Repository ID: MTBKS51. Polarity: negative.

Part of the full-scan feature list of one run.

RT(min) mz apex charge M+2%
16.99 785.475 2.4e1 - -
16.99 694.391 2.3e1 - -
16.99 171.104 2.2e1 - -
16.99 735.438 2.1e1 - -
17.00 655.372 4.5e1 - -
17.00 687.386 4.3e1 - -
17.00 573.297 3.9e1 - -
17.00 817.431 3.5e1 - -
17.01 572.423 3.6e1 - -
17.01 710.338 1.1e1 - -
17.01 830.444 1.1e1 - -
17.02 518.966 6.1e0 - -
17.03 901.654 1.9e1 - -
17.03 132.872 1.7e1 - -
17.03 195.809 1.1e1 - -
17.03 160.925 1.1e1 - -
17.04 683.506 3.6e1 - -
17.04 806.612 3.1e1 - -
17.04 184.862 2.5e1 - -
17.04 669.505 2.4e1 - -
17.04 915.670 1.5e1 - -
17.05 481.342 3.1e1 - -
17.05 972.570 1.9e1 - -
17.05 120.898 1.0e1 - -
17.06 132.894 1.2e1 - -
17.06 123.902 1.1e1 - -
17.06 869.490 4.0e1 - -
17.06 910.518 3.3e1 - -
17.06 876.481 1.5e1 - -
17.06 114.932 1.1e1 - -
17.06 945.537 1.1e1 - -
17.06 565.261 7.1e0 - -
17.07 452.415 4.4e1 - -
17.07 236.819 3.9e1 - -
17.07 870.482 2.6e1 - -
17.08 201.859 4.1e1 - -
17.08 935.577 3.9e1 - -
17.08 837.504 6.1e0 - -
17.09 910.508 3.1e1 - -
17.09 683.494 2.4e1 - -
17.09 907.459 6.1e0 - -
17.09 806.222 5.1e0 - -
17.11 220.828 2.0e1 - -
17.12 485.287 3.7e1 - -
17.12 832.595 4.1e0 - -
17.12 222.844 1.7e1 - -
17.13 150.890 1.4e1 - -
17.14 182.990 1.9e1 - -
17.14 714.167 1.8e1 - -
17.14 573.436 1.8e1 - -
17.14 692.522 1.8e1 - -
17.14 671.512 1.7e1 - -
17.14 102.932 1.6e1 - -
17.14 137.892 1.3e1 - -
17.14 118.932 1.0e1 - -
17.14 677.401 6.1e0 - -
17.15 649.248 2.1e1 - -
17.15 654.521 9.1e0 - -
17.15 755.535 9.1e0 - -
17.16 807.624 2.1e1 - -
17.16 795.530 6.1e0 - -
17.17 571.376 2.0e1 - -
17.17 197.857 1.6e1 - -
17.17 711.558 1.0e1 - -
17.17 866.593 6.1e0 - -
17.17 202.859 1.5e1 - -
17.17 876.460 1.3e1 - -
17.17 819.574 7.9e0 - -
17.18 263.172 2.5e1 - -
17.18 293.179 1.4e1 - -
17.18 797.537 1.4e1 - -
17.18 123.905 6.1e0 - -
17.18 677.401 6.1e0 - -
17.19 219.833 1.7e1 - -
17.19 668.512 8.1e0 - -
17.20 713.187 2.9e1 - -
17.20 232.820 9.1e0 - -
17.21 869.490 1.8e1 - -
17.21 265.153 1.4e1 - -
17.21 468.324 1.3e1 - -
17.21 575.473 4.1e0 - -
17.22 925.239 2.0e1 - -
17.23 527.452 2.6e1 - -
17.23 222.842 2.1e1 - -
17.23 585.364 1.6e1 - -
17.23 714.183 1.4e1 1 -
17.23 804.434 6.1e0 - -
17.23 138.893 6.1e0 - -
17.23 691.529 4.0e1 1 -
17.23 406.274 3.1e1 - -
17.23 467.336 2.9e1 - -
17.23 184.867 1.6e1 - -
17.24 760.608 1.2e1 - -
17.24 883.496 1.0e1 - -
17.25 698.489 1.9e1 - -
17.27 718.591 1.4e1 - -
17.28 485.290 4.3e1 - -
17.28 806.609 3.4e1 - -
17.28 717.559 3.2e1 - -
17.28 926.234 1.7e1 - -
17.28 118.927 1.4e1 - -
17.28 368.984 1.2e1 - -
17.28 743.496 7.1e0 - -
17.29 325.181 2.4e1 - -
17.29 685.467 1.1e1 - -
17.29 277.145 8.1e0 - -
17.30 437.343 2.4e1 - -
17.30 265.145 1.0e1 - -
17.31 264.164 9.3e0 - -
17.32 698.509 2.5e1 - -
17.32 761.467 7.1e0 - -
17.32 835.549 6.1e0 - -
17.33 152.888 8.1e0 - -
17.33 113.993 4.1e0 - -
17.34 683.511 3.9e1 - -
17.34 182.990 1.5e1 - -
17.34 599.375 1.2e1 - -
17.34 176.848 5.1e0 - -
17.34 692.535 2.1e1 - -
17.34 721.519 1.3e1 - -
17.34 219.831 9.1e0 - -
17.34 469.325 6.6e0 - -
17.35 764.577 4.2e1 - -
17.35 235.823 1.9e1 - -
17.35 637.147 1.1e1 - -
17.36 118.901 3.0e1 - -
17.36 715.187 1.0e1 - -
17.36 654.488 7.1e0 - -
17.37 700.501 2.6e1 - -
17.37 682.523 2.4e1 - -
17.37 102.936 1.3e1 - -
17.37 132.867 9.1e0 - -
17.37 489.414 9.1e0 - -
17.38 723.597 1.1e1 - -
17.39 698.520 3.8e1 - -
17.39 796.594 1.1e1 - -
17.39 198.866 1.1e1 - -
17.39 869.521 1.1e1 - -
17.39 925.241 2.9e1 - -
17.39 572.439 2.0e1 - -
17.39 132.921 1.8e1 - -
17.39 368.979 1.2e1 - -
17.40 118.904 3.1e1 - -
17.40 695.532 2.7e1 - -
17.41 724.581 8.1e0 - -
17.42 150.891 1.3e1 - -
17.43 698.529 3.2e1 - -
17.43 325.186 2.6e1 - -
17.43 693.537 1.2e1 - -
17.43 711.495 1.1e1 - -
17.44 691.534 4.3e1 - -
17.44 926.219 1.5e1 - -
17.45 717.556 2.6e1 - -
17.45 235.815 1.2e1 - -
17.45 220.822 2.1e1 - -
17.45 646.520 5.1e0 - -
17.46 667.519 3.3e1 - -
17.46 197.860 1.1e1 - -
17.46 237.817 6.1e0 - -
17.47 468.326 2.2e1 - -
17.47 759.610 2.0e1 - -
17.47 981.594 1.5e1 - -
17.47 162.835 6.1e0 - -
17.48 218.825 3.1e1 - -
17.48 495.339 1.2e1 - -
17.48 902.666 1.1e1 - -
17.48 823.545 1.0e1 - -
17.48 750.462 9.1e0 - -
17.48 625.440 7.1e0 - -
17.49 641.347 2.6e1 - -
17.50 160.845 1.4e1 - -
17.50 901.680 1.3e1 - -
17.50 760.607 1.0e1 - -
17.50 250.150 6.1e0 - -
17.51 135.895 3.8e1 - -
17.51 714.199 1.1e1 - -
17.52 118.902 2.6e1 - -
17.52 916.671 2.4e1 - -
17.52 236.819 2.3e1 - -
17.52 737.582 1.9e1 - -
17.52 741.503 1.7e1 - -
17.52 645.511 1.3e1 - -
17.52 220.825 1.3e1 - -
17.53 926.250 1.4e1 - -
17.54 201.863 3.0e1 - -
17.55 467.322 3.1e1 - -
17.55 713.190 2.6e1 - -
17.56 695.546 3.7e1 - -
17.56 573.424 1.7e1 - -
17.56 397.334 1.6e1 - -
17.56 120.898 1.4e1 - -
17.56 178.844 1.0e1 - -
17.56 691.527 3.4e1 - -
17.56 437.346 1.6e1 - -
17.56 1351.981 1.3e1 - -
17.56 102.934 1.0e1 - -
17.56 326.185 4.8e0 - -
17.57 915.670 3.7e1 - -
17.57 765.565 2.2e1 - -
17.57 671.509 1.8e1 - -
